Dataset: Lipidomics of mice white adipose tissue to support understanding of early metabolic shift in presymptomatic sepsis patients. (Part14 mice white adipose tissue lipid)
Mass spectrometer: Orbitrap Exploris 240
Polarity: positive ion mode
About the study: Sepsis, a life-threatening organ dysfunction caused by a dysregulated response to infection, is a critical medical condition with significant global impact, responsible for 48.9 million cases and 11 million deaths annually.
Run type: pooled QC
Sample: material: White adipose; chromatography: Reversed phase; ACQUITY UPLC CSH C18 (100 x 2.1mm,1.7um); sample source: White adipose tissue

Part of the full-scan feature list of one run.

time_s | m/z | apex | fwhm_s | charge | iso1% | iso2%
290 | 705.212 | 2.2e6 | 27 | 1 | 44 | -
290 | 741.526 | 9.3e5 | 3 | - | - | -
290 | 927.250 | 7.0e5 | 3 | - | - | -
291 | 760.528 | 1.5e6 | 7 | - | - | -
291 | 628.195 | 3.1e6 | 44 | 1 | 56 | -
291 | 912.197 | 2.5e6 | 5 | 1 | 79 | 84
291 | 557.152 | 8.4e5 | 3 | - | - | -
292 | 573.126 | 1.6e6 | 5 | 1 | 59 | 35
292 | 672.243 | 7.4e5 | 16 | - | - | -
292 | 573.412 | 6.3e5 | 3 | - | - | -
292 | 580.228 | 5.6e5 | 3 | - | - | -
293 | 751.619 | 3.0e6 | 5 | 1 | 49 | -
293 | 376.314 | 2.0e6 | 4 | 2 | 53 | -
293 | 624.520 | 1.5e6 | 4 | 1 | 34 | -
293 | 568.458 | 1.2e6 | 5 | - | - | -
293 | 608.465 | 1.1e6 | 6 | 1 | 28 | -
293 | 852.234 | 6.9e5 | 4 | 1 | 70 | -
293 | 630.194 | 1.5e6 | 36 | - | - | -
293 | 793.249 | 5.6e5 | 6 | 1 | 54 | -
293 | 409.368 | 5.4e5 | 10 | - | - | -
295 | 712.527 | 6.6e5 | 6 | 1 | 46 | -
295 | 804.226 | 1.6e6 | 4 | - | - | -
295 | 788.196 | 8.5e5 | 5 | - | - | -
295 | 762.539 | 7.4e5 | 13 | - | - | -
296 | 790.211 | 7.1e6 | 6 | 1 | 59 | 55
296 | 783.110 | 3.6e6 | 6 | - | - | -
296 | 784.110 | 2.9e6 | 5 | 1 | 80 | 34
296 | 466.425 | 8.1e5 | 4 | 1 | 37 | -
296 | 692.465 | 7.1e5 | 5 | 1 | 68 | -
297 | 805.227 | 1.4e6 | 5 | 1 | 67 | 38
297 | 789.198 | 7.2e5 | 5 | - | - | -
297 | 555.175 | 6.0e5 | 14 | - | - | -
297 | 801.161 | 1.4e6 | 5 | 1 | 75 | 53
297 | 752.546 | 5.7e5 | 5 | 1 | 52 | -
298 | 730.245 | 1.3e6 | 5 | 1 | 50 | 40
298 | 865.233 | 1.0e6 | 12 | - | - | -
298 | 866.232 | 9.8e5 | 11 | - | - | -
299 | 645.476 | 1.6e6 | 6 | 2 | 72 | -
299 | 595.136 | 5.6e5 | 9 | - | - | -
300 | 624.255 | 1.4e6 | 5 | 1 | 54 | 37
300 | 614.162 | 1.4e6 | 14 | - | - | -
300 | 430.653 | 7.1e5 | 5 | 3 | 59 | -
300 | 716.522 | 6.6e5 | 8 | 1 | 38 | -
300 | 423.383 | 6.1e5 | 5 | 1 | 27 | -
300 | 579.197 | 5.5e5 | 9 | 1 | 60 | 42
301 | 503.108 | 4.6e6 | 5 | 1 | 46 | 28
301 | 686.182 | 1.1e6 | 5 | 1 | 57 | 47
301 | 878.570 | 7.0e5 | 6 | 1 | 51 | -
303 | 554.175 | 1.0e6 | 70 | - | - | -
303 | 818.243 | 2.5e6 | 5 | 1 | 73 | 64
303 | 656.190 | 1.6e6 | 5 | 1 | 58 | 41
303 | 896.167 | 6.7e5 | 11 | 1 | 81 | 77
304 | 596.223 | 1.3e6 | 16 | 1 | 50 | 35
305 | 912.197 | 2.1e6 | 6 | 1 | 92 | 76
305 | 864.232 | 1.3e6 | 12 | - | - | -
305 | 940.227 | 8.2e5 | 5 | 1 | 93 | 77
305 | 675.544 | 7.8e5 | 7 | 1 | 51 | -
305 | 968.259 | 6.5e5 | 6 | 1 | 89 | 83
305 | 668.465 | 4.5e6 | 6 | 1 | 41 | 10
306 | 566.213 | 2.9e6 | 5 | 1 | 52 | 33
306 | 411.383 | 7.9e5 | 8 | 1 | 24 | -
306 | 878.204 | 7.9e5 | 5 | 1 | 83 | 72
306 | 850.178 | 7.0e5 | 5 | 1 | 81 | 56
307 | 972.164 | 3.0e6 | 8 | 1 | 90 | 91
307 | 822.146 | 3.0e6 | 5 | 1 | 78 | 67
307 | 1000.195 | 5.6e5 | 7 | 1 | 84 | 82
307 | 1028.227 | 1.1e6 | 8 | 1 | 79 | 80
307 | 566.442 | 5.7e5 | 6 | 1 | 37 | -
308 | 700.253 | 9.6e5 | 6 | 1 | 66 | 44
308 | 852.231 | 6.1e5 | 11 | - | - | -
308 | 595.137 | 3.7e6 | 5 | 1 | 59 | 39
308 | 672.218 | 1.3e6 | 5 | 1 | 58 | 53
308 | 728.284 | 7.4e5 | 5 | 1 | 68 | 45
308 | 628.494 | 7.3e5 | 5 | 1 | 47 | 16
309 | 624.520 | 1.6e6 | 5 | 1 | 44 | -
309 | 655.194 | 6.0e5 | 5 | - | - | -
310 | 535.170 | 4.4e6 | 6 | 1 | 47 | 31
310 | 778.538 | 1.1e6 | 6 | 1 | 56 | -
310 | 686.512 | 7.8e5 | 9 | - | - | -
310 | 517.160 | 7.7e5 | 6 | 1 | 48 | 20
310 | 754.538 | 2.9e6 | 6 | 1 | 46 | 14
310 | 552.197 | 2.2e6 | 6 | 1 | 49 | 26
310 | 854.208 | 6.1e5 | 4 | 1 | 85 | 64
311 | 900.560 | 7.1e5 | 5 | 1 | 61 | 20
312 | 926.249 | 4.1e6 | 6 | 1 | 83 | 75
312 | 736.528 | 4.1e6 | 8 | 1 | 43 | -
312 | 383.331 | 8.5e5 | 5 | 1 | 31 | -
313 | 678.507 | 1.2e6 | 7 | 1 | 38 | 12
314 | 718.481 | 2.9e6 | 6 | 1 | 49 | 14
315 | 714.214 | 1.3e6 | 4 | 1 | 57 | 44
315 | 707.112 | 6.7e5 | 4 | 1 | 58 | 58
316 | 522.488 | 2.7e6 | 5 | 1 | 38 | 8
316 | 494.457 | 2.5e6 | 5 | 1 | 31 | 8
316 | 471.381 | 1.6e6 | 5 | 1 | 34 | -
316 | 780.553 | 1.6e6 | 6 | 1 | 56 | 13
316 | 508.473 | 1.0e6 | 6 | 1 | 40 | -
316 | 487.355 | 7.9e5 | 5 | 1 | 26 | -
316 | 449.399 | 4.9e6 | 5 | 1 | 33 | 8
316 | 466.426 | 2.7e6 | 5 | 1 | 31 | 6
316 | 431.388 | 1.9e6 | 5 | 1 | 37 | -
316 | 211.206 | 1.1e6 | 5 | - | - | -
316 | 738.304 | 1.0e6 | 5 | 1 | 62 | 48
318 | 818.241 | 4.8e6 | 6 | 1 | 76 | 58
318 | 788.196 | 2.0e6 | 5 | - | - | -
318 | 789.197 | 1.7e6 | 5 | - | - | -
318 | 763.252 | 9.7e5 | 4 | - | - | -
318 | 667.177 | 9.0e5 | 5 | 1 | 64 | -
318 | 822.147 | 6.7e5 | 5 | 1 | 61 | 59
318 | 645.978 | 5.5e5 | 6 | - | - | -
318 | 767.135 | 6.5e6 | 6 | 1 | 69 | 63
318 | 745.154 | 3.1e6 | 5 | 1 | 73 | 69
318 | 701.559 | 2.6e6 | 5 | 1 | 40 | 12
318 | 738.542 | 1.9e6 | 15 | 1 | 47 | -
318 | 673.168 | 1.5e6 | 5 | - | - | -
318 | 380.331 | 1.0e6 | 6 | 1 | 30 | -
319 | 674.165 | 1.2e6 | 6 | 1 | 54 | 18
320 | 612.200 | 3.9e6 | 7 | 1 | 57 | 44
320 | 462.147 | 1.8e6 | 7 | 1 | 44 | 23
321 | 804.553 | 4.1e6 | 7 | 1 | 51 | 17
322 | 426.431 | 5.7e5 | 6 | - | - | -
323 | 854.569 | 2.6e6 | 6 | 1 | 58 | 20
323 | 926.250 | 2.2e6 | 8 | 1 | 84 | 80
324 | 373.099 | 9.2e5 | 6 | - | - | -
324 | 910.271 | 9.1e5 | 5 | - | - | -
324 | 918.151 | 5.9e5 | 9 | - | - | -
324 | 724.527 | 5.5e5 | 6 | - | - | -
325 | 968.260 | 3.8e6 | 6 | 1 | 83 | 88
325 | 578.127 | 1.5e6 | 5 | 1 | 57 | -
325 | 954.241 | 1.5e6 | 6 | 1 | 74 | 79
325 | 697.254 | 1.4e6 | 5 | - | - | -
325 | 933.127 | 1.2e6 | 6 | 1 | 60 | 51
325 | 685.457 | 8.0e5 | 6 | - | - | -
325 | 429.089 | 7.6e5 | 6 | - | - | -
325 | 655.220 | 7.5e5 | 5 | 1 | 60 | -
325 | 694.171 | 6.5e5 | 6 | - | - | -
325 | 611.363 | 6.3e5 | 5 | - | - | -
325 | 799.159 | 6.3e5 | 6 | - | - | -
325 | 759.207 | 6.2e5 | 6 | - | - | -
325 | 917.148 | 5.8e5 | 5 | - | - | -
325 | 854.209 | 5.7e5 | 5 | - | - | -
325 | 712.291 | 4.8e6 | 6 | 1 | 59 | 44
325 | 804.265 | 3.2e6 | 6 | 1 | 78 | 53
325 | 726.305 | 3.0e6 | 6 | 1 | 49 | 38
325 | 691.172 | 2.4e6 | 6 | 1 | 61 | 50
325 | 577.126 | 2.1e6 | 6 | - | - | -
325 | 203.086 | 1.9e6 | 6 | - | - | -
325 | 671.145 | 1.5e6 | 6 | 1 | 67 | -
325 | 685.259 | 1.1e6 | 5 | - | - | -
325 | 447.118 | 9.4e5 | 5 | - | - | -
325 | 675.199 | 8.1e5 | 4 | 1 | 70 | 68
325 | 706.482 | 7.9e5 | 6 | - | - | -
325 | 730.246 | 7.3e5 | 20 | - | - | -
325 | 519.138 | 7.1e5 | 6 | - | - | -
325 | 500.467 | 6.2e5 | 6 | - | - | -
326 | 940.229 | 3.9e6 | 6 | 1 | 88 | 66
326 | 445.120 | 3.2e6 | 6 | - | - | -
326 | 704.523 | 2.3e6 | 8 | 1 | 37 | -
326 | 299.062 | 2.1e6 | 6 | 1 | 20 | -
326 | 446.121 | 1.8e6 | 6 | - | - | -
326 | 684.257 | 1.3e6 | 4 | - | - | -
326 | 672.337 | 9.8e5 | 4 | - | - | -
326 | 268.978 | 9.3e5 | 6 | - | - | -
326 | 711.268 | 8.4e5 | 5 | - | - | -
326 | 285.010 | 7.0e5 | 6 | - | - | -
326 | 919.151 | 6.4e5 | 5 | - | - | -
326 | 686.254 | 5.7e5 | 5 | - | - | -
327 | 671.183 | 2.3e6 | 6 | - | - | -
327 | 672.180 | 1.9e6 | 6 | - | - | -
327 | 684.454 | 1.9e6 | 5 | - | - | -
327 | 834.293 | 1.7e6 | 12 | 1 | 57 | 24
327 | 1000.267 | 1.1e6 | 7 | 1 | 97 | 92
327 | 383.331 | 6.4e5 | 5 | - | - | -
327 | 610.183 | 6.1e5 | 6 | - | - | -
327 | 631.194 | 5.6e5 | 39 | - | - | -
327 | 820.282 | 6.2e5 | 7 | - | - | -
329 | 744.261 | 1.4e6 | 34 | 1 | 64 | 45
330 | 224.128 | 9.2e5 | 76 | - | - | -
330 | 837.621 | 8.9e5 | 7 | 1 | 49 | -
331 | 876.560 | 3.4e6 | 5 | 1 | 52 | 15
331 | 859.533 | 9.6e5 | 5 | 1 | 41 | 16
331 | 881.515 | 5.4e5 | 5 | 1 | 40 | -
332 | 754.538 | 2.8e6 | 7 | 1 | 44 | 15
332 | 832.295 | 2.7e6 | 18 | 1 | 64 | -
332 | 972.164 | 2.0e6 | 6 | 1 | 88 | 86
332 | 1028.227 | 9.8e5 | 7 | 1 | 91 | 83
332 | 741.195 | 3.1e6 | 6 | 1 | 72 | 57
332 | 788.197 | 7.0e5 | 5 | 1 | 80 | -
332 | 797.162 | 6.7e5 | 17 | - | - | -
332 | 1000.195 | 6.2e5 | 5 | 1 | 99 | 87
333 | 818.242 | 6.7e6 | 5 | 1 | 74 | 62
333 | 804.227 | 5.2e6 | 6 | 1 | 74 | 57
333 | 767.136 | 4.3e6 | 6 | 1 | 73 | 60
333 | 783.110 | 4.1e6 | 6 | 1 | 74 | 58
333 | 728.143 | 8.0e5 | 5 | 1 | 65 | 30
333 | 554.443 | 5.7e5 | 7 | 1 | 41 | -
334 | 745.154 | 3.9e6 | 5 | 1 | 66 | 56
334 | 517.903 | 2.4e6 | 6 | 2 | 64 | -
334 | 727.143 | 1.0e6 | 5 | - | - | -
335 | 712.526 | 6.8e5 | 18 | 1 | 45 | -
336 | 694.481 | 4.4e6 | 8 | 1 | 46 | 12
337 | 788.269 | 2.9e6 | 5 | - | - | -
337 | 789.270 | 2.4e6 | 5 | 1 | 72 | 37
337 | 926.251 | 2.2e6 | 7 | 1 | 83 | 71
337 | 670.505 | 8.7e5 | 5 | 1 | 44 | -
338 | 726.569 | 6.5e5 | 5 | 1 | 52 | -
338 | 465.355 | 5.9e5 | 6 | 1 | 26 | -
338 | 759.204 | 6.0e5 | 6 | - | - | -
338 | 760.207 | 5.5e5 | 5 | - | - | -
340 | 968.260 | 6.8e6 | 7 | 1 | 94 | 82
340 | 1000.267 | 7.5e5 | 7 | - | - | -
340 | 480.441 | 6.1e5 | 5 | 1 | 31 | -
340 | 939.211 | 5.5e5 | 5 | - | - | -
340 | 612.200 | 5.2e6 | 7 | 1 | 58 | 41
340 | 954.243 | 3.4e6 | 6 | 1 | 88 | 75
340 | 902.576 | 2.9e6 | 6 | 1 | 53 | 18
340 | 877.160 | 2.0e6 | 5 | - | - | -
340 | 933.127 | 1.7e6 | 6 | - | - | -
340 | 934.127 | 1.7e6 | 7 | 1 | 94 | 52
340 | 917.151 | 1.5e6 | 5 | 1 | 92 | 88
340 | 672.165 | 8.9e5 | 13 | - | - | -
340 | 1001.269 | 7.7e5 | 5 | 1 | 80 | 54
340 | 832.576 | 7.5e5 | 13 | - | - | -
340 | 673.166 | 6.4e5 | 9 | - | - | -
341 | 878.161 | 1.8e6 | 5 | 1 | 80 | 43
342 | 698.499 | 1.6e6 | 5 | 1 | 50 | -
342 | 885.549 | 6.5e5 | 5 | 1 | 50 | -
342 | 754.564 | 2.0e6 | 5 | 1 | 58 | 20
342 | 726.531 | 6.4e5 | 5 | 1 | 40 | -
343 | 762.506 | 7.6e5 | 6 | 1 | 38 | -
344 | 742.536 | 7.9e5 | 7 | 1 | 44 | -
344 | 830.569 | 4.7e6 | 12 | 1 | 57 | -
344 | 864.232 | 4.1e6 | 6 | 1 | 81 | -
344 | 554.442 | 3.3e6 | 5 | 1 | 35 | 12
344 | 582.473 | 2.0e6 | 3 | 1 | 28 | 13
344 | 688.118 | 1.4e6 | 5 | - | - | -
344 | 687.122 | 1.3e6 | 5 | - | - | -
344 | 299.062 | 1.2e6 | 7 | 1 | 21 | -
344 | 575.371 | 1.1e6 | 5 | 1 | 39 | -
344 | 596.489 | 8.6e5 | 5 | 1 | 41 | -
344 | 868.228 | 8.1e5 | 7 | 1 | 37 | -
344 | 610.504 | 7.5e5 | 7 | 1 | 49 | -
344 | 744.196 | 5.9e5 | 5 | - | - | -
345 | 762.543 | 3.6e6 | 7 | 1 | 51 | 18
345 | 669.156 | 1.5e6 | 10 | - | - | -
345 | 728.231 | 1.3e6 | 7 | 1 | 63 | 47
345 | 559.397 | 1.2e6 | 5 | 1 | 37 | -
345 | 203.086 | 9.2e5 | 14 | - | - | -
345 | 202.078 | 4.9e6 | 7 | 1 | 11 | -
345 | 822.148 | 1.3e6 | 6 | 1 | 73 | 59
345 | 671.156 | 1.2e6 | 8 | - | - | -
345 | 878.251 | 9.1e5 | 6 | - | - | -
345 | 707.112 | 7.3e5 | 8 | - | - | -
346 | 801.161 | 2.4e6 | 5 | 1 | 71 | 67
346 | 670.157 | 1.3e6 | 8 | - | - | -
346 | 857.130 | 1.0e6 | 5 | 1 | 70 | 82
346 | 879.252 | 8.6e5 | 5 | 1 | 79 | 62
346 | 708.112 | 5.9e5 | 8 | 1 | 62 | -
346 | 841.153 | 5.6e5 | 5 | - | - | -
347 | 866.230 | 2.1e6 | 6 | 1 | 69 | -
347 | 708.554 | 9.0e5 | 7 | 1 | 42 | -
347 | 842.153 | 6.2e5 | 5 | - | - | -
348 | 911.219 | 1.1e6 | 9 | - | - | -
348 | 910.220 | 1.1e6 | 12 | - | - | -
349 | 877.160 | 1.4e6 | 6 | 1 | 86 | 85
350 | 934.128 | 2.4e6 | 6 | 1 | 84 | 50
350 | 917.151 | 1.9e6 | 6 | 1 | 84 | 86
350 | 788.269 | 1.9e6 | 6 | 1 | 76 | 53
350 | 682.482 | 9.8e5 | 6 | 1 | 44 | -
350 | 939.211 | 5.9e5 | 6 | - | - | -
351 | 954.244 | 4.5e6 | 6 | 1 | 81 | 73
351 | 933.127 | 2.4e6 | 6 | - | - | -
351 | 689.560 | 1.7e6 | 7 | 1 | 44 | 11
352 | 355.070 | 2.2e6 | 6 | 1 | 33 | 22
352 | 647.144 | 1.7e6 | 5 | 1 | 54 | 51
352 | 519.139 | 1.0e6 | 7 | 1 | 43 | 32
352 | 627.161 | 6.2e5 | 6 | - | - | -
353 | 445.120 | 4.2e6 | 6 | 1 | 39 | 24
353 | 627.284 | 1.1e6 | 6 | - | - | -
353 | 627.148 | 1.1e6 | 5 | - | - | -
353 | 669.263 | 9.1e5 | 5 | - | - | -
353 | 804.265 | 1.8e6 | 5 | 1 | 82 | 67
353 | 743.194 | 9.9e5 | 7 | - | - | -
353 | 820.282 | 6.0e5 | 19 | 1 | 58 | -
353 | 640.232 | 5.4e5 | 6 | 1 | 65 | 51
354 | 832.294 | 1.8e6 | 6 | 1 | 81 | 68
354 | 570.545 | 1.7e6 | 5 | 1 | 33 | -
354 | 668.263 | 1.3e6 | 6 | - | - | -
355 | 519.438 | 5.0e6 | 6 | 1 | 43 | 10
355 | 479.446 | 4.1e6 | 6 | 1 | 32 | 5
355 | 662.513 | 8.4e5 | 8 | - | - | -
355 | 556.531 | 6.9e5 | 5 | 1 | 40 | -
355 | 514.482 | 5.6e5 | 6 | 1 | 39 | -
355 | 542.515 | 1.8e6 | 5 | 1 | 30 | -
355 | 792.553 | 9.7e5 | 7 | 1 | 54 | -
355 | 517.902 | 6.8e5 | 7 | 2 | 70 | -
355 | 535.413 | 6.0e5 | 6 | 1 | 37 | -
357 | 670.508 | 1.1e6 | 5 | 1 | 45 | -
357 | 726.567 | 7.8e5 | 5 | 1 | 55 | 15
358 | 783.110 | 2.5e6 | 6 | 1 | 72 | 60
358 | 745.154 | 2.3e6 | 5 | 1 | 65 | 58
359 | 790.212 | 7.1e6 | 6 | 1 | 68 | 62
359 | 804.226 | 2.8e6 | 6 | 1 | 68 | 62
359 | 818.242 | 2.1e6 | 6 | 1 | 79 | 63
359 | 767.135 | 1.1e6 | 6 | 1 | 73 | 70
359 | 577.127 | 1.3e6 | 6 | 1 | 59 | 37
359 | 698.274 | 9.8e5 | 5 | 1 | 59 | 47
359 | 788.561 | 5.4e5 | 9 | 1 | 54 | -
360 | 670.242 | 5.3e6 | 7 | 1 | 63 | -
360 | 764.556 | 1.3e6 | 7 | 1 | 49 | -
360 | 1000.268 | 5.6e5 | 8 | 1 | 98 | 92
362 | 972.164 | 1.8e6 | 7 | 1 | 91 | 89
362 | 1028.227 | 9.2e5 | 7 | 1 | 94 | 86
362 | 678.567 | 5.6e5 | 5 | 1 | 42 | -
362 | 702.569 | 7.3e5 | 5 | 1 | 56 | -
363 | 646.505 | 9.6e5 | 5 | 1 | 47 | 17
364 | 723.143 | 2.2e6 | 4 | 1 | 68 | 66
364 | 744.261 | 1.7e6 | 15 | - | - | -
364 | 730.246 | 1.0e6 | 3 | - | - | -
364 | 731.246 | 9.8e5 | 3 | - | - | -
364 | 782.564 | 1.5e6 | 6 | 1 | 31 | -
364 | 669.155 | 9.5e5 | 4 | 1 | 47 | -
364 | 563.074 | 9.0e5 | 3 | - | - | -
365 | 688.526 | 1.9e6 | 10 | 1 | 42 | -
366 | 732.546 | 1.3e6 | 3 | - | - | -
366 | 664.527 | 2.4e6 | 5 | - | - | -
367 | 835.231 | 3.1e6 | 7 | - | - | -
367 | 430.089 | 2.5e6 | 5 | - | - | -
368 | 731.542 | 3.7e6 | 8 | - | - | -
368 | 446.121 | 3.5e6 | 7 | - | - | -
368 | 297.082 | 2.0e6 | 8 | - | - | -
368 | 213.309 | 1.1e6 | 5 | - | - | -
368 | 445.120 | 6.3e6 | 10 | - | - | -
368 | 742.537 | 4.6e6 | 7 | 1 | 39 | -
368 | 225.043 | 4.4e6 | 8 | - | - | -
368 | 308.026 | 3.8e6 | 6 | - | - | -
368 | 212.816 | 3.0e6 | 8 | - | - | -
368 | 851.083 | 3.0e6 | 10 | 3 | 99 | -
368 | 213.065 | 2.6e6 | 7 | - | - | -
368 | 503.108 | 2.5e6 | 8 | - | - | -
368 | 447.118 | 2.2e6 | 7 | - | - | -
368 | 266.999 | 1.9e6 | 7 | - | - | -
368 | 212.688 | 1.4e6 | 7 | - | - | -
369 | 857.201 | 7.1e6 | 6 | 1 | 64 | 39
369 | 877.261 | 5.5e6 | 7 | - | - | -
369 | 212.566 | 4.3e6 | 8 | - | - | -
369 | 820.210 | 3.5e6 | 7 | - | - | -
369 | 719.570 | 3.5e6 | 7 | - | - | -
369 | 415.037 | 3.0e6 | 7 | - | - | -
369 | 901.262 | 2.7e6 | 8 | 1 | 63 | -
369 | 227.022 | 2.6e6 | 6 | - | - | -
369 | 227.450 | 2.3e6 | 7 | - | - | -
369 | 212.559 | 1.9e6 | 8 | - | - | -
370 | 429.089 | 5.1e6 | 7 | - | - | -
370 | 865.269 | 4.5e6 | 9 | 1 | 69 | 46
370 | 223.064 | 2.9e6 | 8 | - | - | -
370 | 281.051 | 2.9e6 | 7 | - | - | -
370 | 213.315 | 1.7e6 | 8 | - | - | -
370 | 389.112 | 1.6e6 | 5 | - | - | -
370 | 283.030 | 1.2e6 | 8 | - | - | -
370 | 891.276 | 6.6e6 | 8 | - | - | -
370 | 463.130 | 2.1e6 | 10 | - | - | -
371 | 285.009 | 5.9e6 | 8 | - | - | -
371 | 248.059 | 1.9e6 | 10 | - | - | -
371 | 286.009 | 1.5e6 | 7 | - | - | -
371 | 212.937 | 1.2e6 | 5 | - | - | -
372 | 864.266 | 4.3e6 | 9 | - | - | -
373 | 738.543 | 4.8e6 | 9 | 1 | 58 | -
373 | 672.241 | 7.5e5 | 9 | - | - | -
374 | 239.095 | 5.5e5 | 5 | - | - | -
375 | 718.538 | 3.7e6 | 9 | - | - | -
375 | 655.248 | 1.0e6 | 5 | 1 | 61 | -
375 | 596.489 | 6.5e5 | 5 | - | - | -
375 | 519.139 | 4.1e6 | 6 | 1 | 44 | 29
375 | 609.189 | 2.1e6 | 5 | 1 | 59 | 54
375 | 654.247 | 1.5e6 | 5 | - | - | -
375 | 624.520 | 8.8e5 | 5 | - | - | -
376 | 568.457 | 2.7e6 | 7 | 1 | 36 | -
377 | 582.473 | 1.9e6 | 6 | 1 | 47 | 16
377 | 554.176 | 1.3e6 | 40 | - | - | -
377 | 669.155 | 6.1e5 | 3 | 1 | 52 | -
377 | 723.143 | 6.7e6 | 7 | 1 | 62 | 58
377 | 563.074 | 3.8e6 | 6 | 1 | 53 | 41
377 | 579.106 | 3.7e6 | 6 | - | - | -
377 | 758.276 | 2.5e6 | 6 | 1 | 65 | 45
377 | 580.106 | 2.3e6 | 6 | 1 | 56 | 29
377 | 475.004 | 1.2e6 | 6 | - | - | -
377 | 769.140 | 7.1e5 | 5 | 1 | 70 | -
377 | 637.184 | 6.3e5 | 5 | - | - | -
377 | 477.001 | 5.5e5 | 5 | - | - | -
378 | 707.169 | 2.9e6 | 8 | 1 | 72 | 53
378 | 728.231 | 2.8e6 | 5 | 1 | 71 | -
378 | 655.195 | 1.2e6 | 5 | 1 | 46 | 51
378 | 716.230 | 8.6e5 | 6 | - | - | -
378 | 762.180 | 7.1e5 | 8 | - | - | -
378 | 769.281 | 5.6e5 | 4 | - | - | -
379 | 727.234 | 1.2e6 | 5 | - | - | -
379 | 476.004 | 6.4e5 | 4 | - | - | -
379 | 748.258 | 7.9e5 | 8 | - | - | -
379 | 804.551 | 6.6e5 | 7 | 1 | 76 | -
380 | 768.553 | 3.2e6 | 8 | 1 | 47 | -
